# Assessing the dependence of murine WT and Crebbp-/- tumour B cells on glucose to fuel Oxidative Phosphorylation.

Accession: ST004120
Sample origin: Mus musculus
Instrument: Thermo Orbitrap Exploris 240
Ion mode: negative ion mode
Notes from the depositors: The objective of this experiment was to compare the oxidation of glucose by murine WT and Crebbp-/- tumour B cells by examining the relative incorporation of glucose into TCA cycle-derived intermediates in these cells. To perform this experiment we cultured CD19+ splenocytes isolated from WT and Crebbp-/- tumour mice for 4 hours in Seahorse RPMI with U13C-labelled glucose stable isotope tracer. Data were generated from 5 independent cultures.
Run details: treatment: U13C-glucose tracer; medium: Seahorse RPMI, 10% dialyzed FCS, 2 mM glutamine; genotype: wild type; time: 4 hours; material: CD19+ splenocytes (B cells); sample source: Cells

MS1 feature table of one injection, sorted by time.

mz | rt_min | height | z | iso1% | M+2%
195.906 | 10.41 | 6.0e5 | - | - | -
196.885 | 10.41 | 4.0e5 | - | - | -
197.895 | 10.41 | 3.4e5 | - | - | -
192.911 | 10.41 | 2.1e5 | - | - | -
178.884 | 10.41 | 1.6e5 | - | - | -
273.883 | 10.41 | 1.4e5 | - | - | -
117.929 | 10.41 | 1.4e5 | - | - | -
354.838 | 10.41 | 7.6e4 | - | - | -
129.019 | 10.42 | 5.1e5 | 1 | 7 | -
74.025 | 10.44 | 1.3e5 | - | - | -
111.009 | 10.44 | 1.3e5 | - | - | -
350.900 | 10.44 | 4.9e4 | - | - | -
165.058 | 10.45 | 9.8e4 | - | - | -
352.850 | 10.47 | 1.8e5 | - | - | -
178.884 | 10.47 | 1.6e5 | - | - | -
275.872 | 10.47 | 1.5e5 | - | - | -
198.893 | 10.47 | 7.7e4 | - | - | -
350.860 | 10.52 | 2.9e5 | - | - | -
117.929 | 10.52 | 2.6e5 | - | - | -
192.911 | 10.52 | 2.5e5 | - | - | -
273.883 | 10.52 | 2.0e5 | - | - | -
194.901 | 10.52 | 1.5e5 | - | - | -
74.025 | 10.52 | 1.3e5 | - | - | -
314.896 | 10.53 | 4.4e4 | - | - | -
81.046 | 10.55 | 7.0e5 | - | - | -
313.004 | 10.55 | 9.4e4 | - | - | -
640.140 | 10.55 | 4.3e4 | - | - | -
296.869 | 10.55 | 3.5e4 | - | - | -
209.030 | 10.57 | 1.7e5 | - | - | -
136.991 | 10.57 | 8.8e4 | - | - | -
172.993 | 10.57 | 4.1e4 | - | - | -
314.880 | 10.58 | 2.4e5 | - | - | -
74.025 | 10.58 | 1.3e5 | - | - | -
336.877 | 10.58 | 3.9e4 | - | - | -
272.924 | 10.58 | 3.5e4 | - | - | -
442.017 | 10.60 | 1.2e5 | - | - | -
487.978 | 10.60 | 5.9e4 | - | - | -
374.847 | 10.60 | 3.7e4 | - | - | -
519.145 | 10.60 | 3.6e4 | - | - | -
154.966 | 10.61 | 2.7e5 | - | - | -
